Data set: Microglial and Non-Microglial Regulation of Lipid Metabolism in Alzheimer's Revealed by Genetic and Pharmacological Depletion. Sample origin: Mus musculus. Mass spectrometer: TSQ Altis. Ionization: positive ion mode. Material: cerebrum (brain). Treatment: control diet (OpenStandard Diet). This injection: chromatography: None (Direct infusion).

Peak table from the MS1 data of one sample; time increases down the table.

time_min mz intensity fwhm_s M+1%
0.23 522.2 9.4e4 6 -
0.23 864.3 6.4e4 8 28
0.23 801.0 6.3e4 4 -
0.23 801.7 6.1e4 4 -
0.23 523.2 6.0e4 7 -
0.23 603.3 5.9e4 6 -
0.23 545.2 4.2e4 6 -
0.23 605.3 4.1e4 6 -
0.23 996.5 3.3e4 3 94
0.23 793.6 2.1e4 8 -
0.23 661.8 2.0e4 6 -
0.23 927.5 1.6e4 5 -
0.23 733.4 1.3e4 7 -
0.23 726.1 9.2e3 5 -
0.23 867.8 4.9e3 7 -
0.23 868.8 4.5e3 7 -
0.23 944.7 4.3e3 5 -
0.25 806.5 2.8e5 4 30
0.25 701.5 2.3e5 7 20
0.25 795.6 2.0e5 5 -
0.25 589.4 1.9e5 8 -
0.25 797.5 1.8e5 4 -
0.25 798.5 1.8e5 4 36
0.25 796.7 1.7e5 5 -
0.25 794.6 1.7e5 3 -
0.25 700.5 8.4e4 5 -
0.25 672.5 6.6e4 5 62
0.25 850.4 6.0e4 4 -
0.25 591.3 5.4e4 6 -
0.25 900.7 4.8e4 5 -
0.25 972.8 3.9e4 8 -
0.25 852.7 3.7e4 3 -
0.25 899.8 3.2e4 12 -
0.25 542.1 3.2e4 5 -
0.25 645.4 2.8e4 3 -
0.25 510.2 2.6e4 6 -
0.25 848.6 2.5e4 8 -
0.25 854.1 2.3e4 9 -
0.25 854.8 2.3e4 8 -
0.25 856.5 2.2e4 6 -
0.25 542.8 2.0e4 8 -
0.25 667.6 2.0e4 3 -
0.25 504.0 9.5e3 9 -
0.25 822.8 4.8e3 9 -
0.27 748.5 2.1e5 8 -
0.27 749.5 2.1e5 6 50
0.27 828.7 2.0e5 3 -
0.27 679.3 6.8e4 7 -
0.27 912.9 6.6e4 4 -
0.27 830.5 6.5e4 5 -
0.27 840.6 5.8e4 5 -
0.27 678.5 5.6e4 4 -
0.27 874.5 5.6e4 8 31
0.27 613.4 5.1e4 6 47
0.27 593.3 5.0e4 6 37
0.27 869.2 3.1e4 10 -
0.27 590.8 3.0e4 5 -
0.27 832.7 2.3e4 5 -
0.27 688.7 2.2e4 4 -
0.27 971.4 1.2e4 4 -
0.27 596.4 7.1e3 8 -
0.28 784.5 1.7e5 4 45
0.28 776.5 1.6e5 4 -
0.28 713.6 1.2e5 6 -
0.28 712.4 1.1e5 6 -
0.28 783.7 8.9e4 6 -
0.28 539.3 8.8e4 4 56
0.28 775.4 7.9e4 5 -
0.28 768.5 7.4e4 4 -
0.28 538.0 7.2e4 5 -
0.28 567.0 3.6e4 5 -
0.28 538.6 3.2e4 5 -
0.28 640.9 3.2e4 4 -
0.28 715.0 2.3e4 5 -
0.28 911.4 2.1e4 8 -
0.28 788.1 2.0e4 9 -
0.28 938.0 1.9e4 4 -
0.28 915.2 1.5e4 3 -
0.28 778.1 1.2e4 7 -
0.28 812.8 1.2e4 5 -
0.28 937.1 1.1e4 7 -
0.28 910.5 7.6e3 10 -
0.30 545.3 1.1e5 3 -
0.30 546.3 1.0e5 6 14
0.30 685.4 9.2e4 5 65
0.30 825.5 7.7e4 5 -
0.30 520.4 7.4e4 5 -
0.30 521.3 5.1e4 7 -
0.30 607.6 4.8e4 4 -
0.30 746.8 4.8e4 5 -
0.30 756.6 4.1e4 7 -
0.30 616.3 4.0e4 6 -
0.30 933.5 2.4e4 6 -
0.30 885.7 1.8e4 6 77
0.30 838.2 1.3e4 10 -
0.30 600.5 1.3e4 7 -
0.30 688.0 1.2e4 5 -
0.30 610.0 1.1e4 8 -
0.32 582.7 2.0e5 6 -
0.32 796.5 1.9e5 4 -
